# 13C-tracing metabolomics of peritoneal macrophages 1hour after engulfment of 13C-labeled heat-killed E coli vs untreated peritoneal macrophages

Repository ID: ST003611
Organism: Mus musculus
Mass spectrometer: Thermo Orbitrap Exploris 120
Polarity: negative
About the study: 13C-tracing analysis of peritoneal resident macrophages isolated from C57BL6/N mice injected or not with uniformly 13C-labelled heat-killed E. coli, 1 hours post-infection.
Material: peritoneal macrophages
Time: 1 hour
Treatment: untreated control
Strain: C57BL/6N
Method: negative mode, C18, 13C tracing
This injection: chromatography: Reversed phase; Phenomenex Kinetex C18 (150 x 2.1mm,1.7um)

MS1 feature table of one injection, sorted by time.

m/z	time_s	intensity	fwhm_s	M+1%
97.328	204	1.5e5	8	-
99.009	204	9.7e4	2	-
389.335	204	8.6e4	6	-
155.866	204	1.1e5	13	-
203.056	204	9.2e4	6	-
283.137	204	9.0e4	11	-
255.124	204	8.8e4	2	-
331.140	204	8.7e4	7	-
155.035	204	8.2e4	2	-
603.448	205	9.8e4	8	-
137.987	205	9.7e4	6	-
765.507	205	9.5e4	8	-
842.591	205	9.3e4	5	-
796.545	205	8.7e4	1	-
130.957	205	1.1e5	17	-
393.169	205	9.4e4	14	-
95.952	205	8.9e4	4	-
706.572	205	1.0e5	6	-
299.114	205	8.5e4	4	-
599.501	206	1.0e5	14	-
720.497	206	9.9e4	7	-
294.183	206	8.6e4	3	-
682.591	206	8.5e4	5	-
301.166	206	8.3e4	3	-
327.164	206	9.5e4	2	-
820.599	206	9.6e4	6	-
192.083	206	1.2e5	6	-
116.035	206	9.1e4	6	-
325.167	206	8.5e4	4	-
752.558	206	8.4e4	3	-
793.538	207	1.5e5	15	-
677.449	207	1.0e5	4	-
789.507	207	8.8e4	6	-
444.245	207	1.2e5	6	-
728.524	207	1.1e5	7	-
736.529	207	1.0e5	4	-
574.478	207	9.4e4	6	-
185.155	207	9.3e4	4	-
255.124	207	8.2e4	4	-
514.359	207	8.3e4	6	-
116.926	208	2.7e5	10	-
468.290	208	1.1e5	13	-
79.957	208	9.5e4	5	-
467.206	208	9.0e4	4	-
288.778	208	3.9e5	42	-
459.361	208	1.0e5	2	-
424.388	208	9.7e4	1	-
252.091	208	8.4e4	4	-
423.384	208	2.1e5	3	-
821.567	208	1.5e5	12	-
249.078	208	1.4e5	14	-
737.536	208	1.2e5	9	-
647.466	208	1.2e5	2	-
762.584	208	1.1e5	10	-
776.559	208	9.5e4	6	-
786.508	208	9.0e4	6	-
134.047	208	8.2e4	15	-
153.869	209	1.6e5	22	-
227.015	209	1.2e5	7	-
429.213	209	9.8e4	6	-
283.119	209	8.8e4	8	-
147.019	209	1.0e5	3	-
509.337	209	8.1e4	4	-
185.075	209	1.5e5	10	-
365.249	209	1.2e5	13	-
411.179	209	9.8e4	4	-
248.973	209	8.8e4	10	-
820.599	209	8.6e4	3	-
295.264	209	3.2e5	2	28
314.328	209	1.8e5	2	-
495.304	209	1.4e5	6	-
215.129	209	9.5e4	6	-
459.327	210	3.3e5	2	38
724.523	210	2.2e5	6	-
788.523	210	1.2e5	5	-
182.010	210	9.1e4	3	-
129.056	210	7.7e5	19	-
701.512	210	1.1e5	9	-
294.183	210	9.3e4	4	-
417.322	211	8.8e4	7	-
199.134	211	8.1e4	7	-
203.056	211	9.8e4	4	-
328.184	211	9.5e4	8	-
729.626	211	8.7e4	4	-
679.546	211	7.3e5	40	-
702.597	211	6.0e5	34	24
257.939	211	1.2e5	11	-
585.360	211	1.1e5	8	-
505.375	211	1.1e5	5	-
393.278	211	1.0e5	7	-
126.905	211	1.0e5	11	-
728.523	211	9.7e4	3	-
75.284	211	8.8e4	19	-
655.456	212	3.2e5	27	52
758.533	212	1.1e5	11	-
79.957	212	1.1e5	6	-
213.186	212	9.2e4	11	-
501.398	212	8.7e4	4	-
572.328	212	8.7e4	6	-
369.301	212	2.2e5	3	-
287.150	212	8.8e4	4	-
821.647	212	8.5e4	4	-
443.242	213	4.6e5	29	-
309.111	213	1.0e5	11	-
305.216	213	9.0e4	8	-
872.694	213	8.1e4	4	-
366.223	213	2.5e5	10	-
331.140	213	9.7e4	7	-
121.016	213	8.5e4	2	-
138.020	213	8.4e4	3	-
313.239	214	9.0e4	8	-
213.113	214	1.1e5	13	-
342.178	214	3.4e5	16	-
275.114	214	1.0e5	3	-
112.015	214	1.0e5	16	-
687.579	214	8.3e4	3	-
211.061	214	8.3e4	2	-
212.979	214	8.1e4	3	-
347.094	214	1.4e5	11	-
276.054	214	1.2e5	12	-
365.137	214	1.0e5	6	-
789.507	214	8.7e4	5	-
279.101	214	8.6e4	11	-
102.923	215	9.5e4	5	-
361.278	215	1.9e5	18	-
199.170	215	1.7e5	34	-
524.242	215	1.4e5	4	-
715.512	215	1.1e5	8	-
295.095	215	1.0e5	8	-
758.659	215	8.6e4	2	-
120.923	215	1.9e5	5	-
812.544	215	1.8e5	2	-
97.328	215	1.2e5	12	-
271.192	215	1.0e5	6	-
713.496	215	9.7e4	4	-
203.092	215	9.6e4	1	-
315.181	215	9.6e4	5	-
345.168	215	8.7e4	8	-
786.509	215	8.2e4	2	-
216.854	215	8.7e5	8	-
119.926	215	4.0e5	6	-
654.461	215	3.5e5	12	-
217.854	215	2.2e5	10	-
293.080	215	1.2e5	11	-
731.436	215	1.2e5	6	-
156.866	215	1.1e5	7	-
728.524	215	1.1e5	3	-
641.573	215	1.0e5	3	-
804.576	215	9.6e4	2	-
502.258	215	9.1e4	3	-
411.348	215	8.9e4	6	-
158.863	215	8.7e4	5	-
171.030	215	8.3e4	2	-
276.030	216	1.2e5	6	-
196.843	216	1.1e5	22	-
111.045	216	1.0e5	4	-
746.561	216	9.4e4	4	-
381.169	216	8.6e4	2	-
116.035	216	8.1e4	5	-
389.293	216	2.9e5	6	-
314.078	216	8.7e4	3	-
271.228	216	8.5e4	4	-
160.943	216	8.8e4	3	-
185.155	216	8.7e4	5	-
197.082	216	8.1e4	3	-
352.044	217	1.4e5	4	-
317.161	217	1.2e5	16	-
214.859	217	1.0e5	7	-
397.163	217	8.4e4	11	-
337.106	217	8.1e4	2	-
227.015	218	1.2e5	6	-
669.298	218	9.5e4	3	-
255.124	218	9.1e4	4	-
134.897	218	9.1e4	6	-
165.041	218	2.7e5	6	-
223.028	218	1.7e5	6	-
183.103	218	8.8e4	4	-
97.066	218	6.8e5	34	-
239.060	218	3.2e5	7	-
943.203	218	2.2e5	7	-
261.985	218	1.4e5	15	-
91.022	218	8.6e4	2	-
80.917	218	8.7e5	41	-
83.025	218	8.3e5	8	-
425.186	218	3.1e5	36	-
137.987	218	8.4e4	7	-
467.287	219	4.7e5	35	-
313.079	219	3.9e5	6	-
160.937	219	2.4e5	5	-
633.459	219	1.4e5	10	-
306.197	219	1.2e5	9	-
820.600	219	1.0e5	2	-
199.134	219	9.3e4	5	-
71.014	219	2.9e5	7	-
112.999	219	9.3e4	7	-
153.869	219	1.2e5	6	-
101.024	219	8.7e5	2	-
70.816	219	2.7e5	3	-
83.050	219	1.1e5	6	-
95.952	219	1.1e5	12	-
98.069	219	8.4e4	3	-
201.957	220	2.6e5	8	-
155.866	220	1.7e5	1	-
401.141	220	1.5e5	13	-
307.095	220	1.3e5	8	-
171.030	220	9.0e4	4	-
135.895	220	8.8e5	6	-
649.436	220	1.6e5	2	-
343.140	220	1.4e5	8	-
291.145	220	1.4e5	4	-
373.187	220	1.1e5	3	-
211.061	220	1.1e5	3	-
345.168	220	8.2e4	3	-
159.939	220	9.0e5	8	-
132.900	220	4.8e5	3	-
589.518	220	4.0e5	2	52
137.892	220	3.4e5	8	-
215.056	220	3.3e5	5	-
122.976	220	2.7e5	11	-
341.223	220	2.5e5	3	-
367.270	220	2.4e5	2	-
169.087	220	1.9e5	4	-
344.174	220	1.9e5	6	-
346.993	220	1.7e5	4	-
286.272	220	1.7e5	2	-
539.505	220	1.3e5	2	-
245.103	221	8.9e5	4	-
70.816	221	8.9e5	3	-
446.376	221	7.8e5	4	-
329.270	221	6.9e5	4	-
129.019	221	6.8e5	87	-
419.152	221	6.2e5	9	25
68.174	221	5.5e5	3	-
572.482	221	5.4e5	10	-
383.190	221	5.3e5	2	-
99.926	221	3.9e5	9	-
925.845	221	3.2e5	1	40
941.205	221	2.9e5	4	75
301.129	221	2.7e5	5	-
221.082	221	2.6e5	5	-
303.109	221	2.3e5	4	-
345.282	221	2.2e5	3	-
835.634	221	2.2e5	2	-
429.213	221	2.1e5	3	-
271.082	221	1.9e5	4	-
342.173	221	1.8e5	12	-
353.137	221	1.8e5	2	-
68.285	221	1.7e5	3	-
409.163	221	1.7e5	3	-
397.255	221	1.6e5	6	-
154.966	221	1.5e5	4	-
755.527	221	1.4e5	22	-
180.007	221	1.3e5	5	-
669.299	221	1.3e5	2	-
343.177	221	1.1e5	8	-
763.511	221	1.1e5	2	-
411.179	221	1.0e5	2	-
131.035	221	9.2e5	4	-
194.049	221	3.9e5	4	-
156.945	221	3.7e5	8	-
248.582	221	3.7e5	2	-
85.029	221	3.0e5	4	-
210.044	221	2.7e5	3	-
98.025	221	1.8e5	5	-
315.109	221	1.6e5	5	-
313.129	221	1.5e5	5	-
87.045	221	1.5e5	5	-
338.028	221	1.4e5	5	-
313.239	221	1.3e5	5	-
345.119	221	1.2e5	2	-
654.441	221	1.2e5	4	-
187.061	221	8.4e5	6	-
203.056	221	4.5e5	4	-
284.257	221	3.8e5	2	-
271.119	221	2.9e5	5	-
817.623	221	2.3e5	2	-
315.181	221	1.8e5	6	-
243.160	221	1.7e5	2	-
144.067	221	1.4e5	5	-
187.072	221	1.3e5	6	-
876.506	221	1.2e5	4	-
209.095	221	1.1e5	2	-
165.019	221	8.2e5	10	-
259.119	221	6.4e5	6	-
175.061	221	6.1e5	4	-
227.093	221	5.8e5	4	-
213.077	221	5.3e5	5	-
259.082	221	4.4e5	2	-
185.082	221	4.3e5	7	-
72.993	221	2.8e5	8	-
114.020	221	2.6e5	5	-
524.352	221	2.6e5	3	-
488.242	221	2.6e5	1	-
289.129	221	2.4e5	5	-
289.093	221	2.3e5	4	-
146.046	221	2.2e5	3	-
317.088	221	2.2e5	4	-
125.061	221	2.1e5	4	-
674.485	221	1.9e5	2	-
183.066	221	1.9e5	5	-
299.114	221	1.8e5	4	-
269.249	221	1.8e5	3	-
201.040	221	1.7e5	4	-
345.156	221	1.6e5	5	-
574.478	221	1.6e5	6	-
285.098	221	1.5e5	5	-
140.986	221	1.4e5	5	-
216.051	221	1.4e5	4	-
257.176	221	1.2e5	5	-
65.015	221	1.1e5	22	-
157.051	222	7.9e5	31	-
273.098	222	7.7e5	5	17
273.134	222	3.7e5	5	-
699.497	222	3.0e5	2	-
199.098	222	2.9e5	5	-
701.513	222	2.6e5	2	60
275.114	222	2.6e5	4	-
185.045	222	1.8e5	5	-
451.292	222	1.6e5	4	-
241.144	222	1.5e5	5	-
187.134	222	1.2e5	5	-
271.155	222	1.2e5	5	-
792.530	222	1.1e5	2	-
743.523	222	5.3e5	2	43
217.072	222	5.3e5	4	-
143.071	222	4.7e5	9	-
792.555	222	4.6e5	3	41
243.087	222	4.2e5	5	-
121.030	222	3.8e5	8	-
229.072	222	3.5e5	4	-
199.061	222	3.2e5	4	-
200.986	222	3.1e5	5	-
365.164	222	3.0e5	22	-
315.145	222	2.8e5	5	-
217.108	222	2.7e5	7	-
116.035	222	2.6e5	3	-
761.535	222	2.6e5	3	-
672.498	222	2.5e5	3	-
102.020	222	2.3e5	2	-
699.516	222	2.3e5	2	-
741.507	222	2.2e5	6	-
257.139	222	2.2e5	6	-
317.161	222	2.1e5	5	-
301.093	222	2.0e5	5	-
317.124	222	1.9e5	5	-
113.061	222	1.9e5	10	-
431.320	222	1.8e5	3	-
113.024	222	1.7e5	4	-
231.051	222	1.7e5	4	-
331.176	222	1.5e5	6	-
186.077	222	1.4e5	4	-
160.062	222	1.3e5	2	-
330.273	222	1.3e5	3	-
259.155	222	1.2e5	3	-
269.103	222	1.1e5	9	-
371.171	222	9.1e4	3	-
231.087	222	7.2e5	5	-
726.545	222	5.4e5	3	48
171.066	222	5.1e5	4	-
257.103	222	5.0e5	5	-
127.040	222	4.4e5	10	-
764.524	222	4.2e5	4	49
673.482	222	4.1e5	2	-
161.100	222	3.9e5	2	-
189.077	222	3.6e5	3	-
229.108	222	3.3e5	8	-
287.114	222	3.2e5	4	-
647.466	222	2.6e5	2	-
245.067	222	2.6e5	4	-
261.098	222	2.4e5	4	-
231.124	222	2.3e5	4	-
329.161	222	2.0e5	3	-
233.103	222	2.0e5	4	-
133.051	222	2.0e5	2	-
359.171	222	1.9e5	6	-
127.076	222	1.8e5	4	-
287.150	222	1.7e5	6	-
145.087	222	1.7e5	6	-
832.513	222	1.5e5	2	-
796.546	222	1.4e5	2	-
359.135	222	1.4e5	2	-
389.182	222	1.3e5	3	-
750.545	222	8.7e5	4	60
812.545	222	8.5e5	2	51
201.077	222	6.9e5	5	-
746.514	222	6.3e5	3	69
219.087	222	4.9e5	6	-
714.508	222	4.8e5	3	50
299.099	222	4.8e5	39	-
716.524	222	4.7e5	4	54
94.981	222	4.5e5	5	-
728.560	222	3.9e5	2	48
75.009	222	3.9e5	3	-
306.040	222	3.6e5	2	-
808.513	222	3.3e5	2	-
758.498	222	3.3e5	2	-
772.529	222	3.2e5	4	-
389.293	222	2.8e5	5	-
573.485	222	2.3e5	6	-
73.029	222	2.3e5	3	-
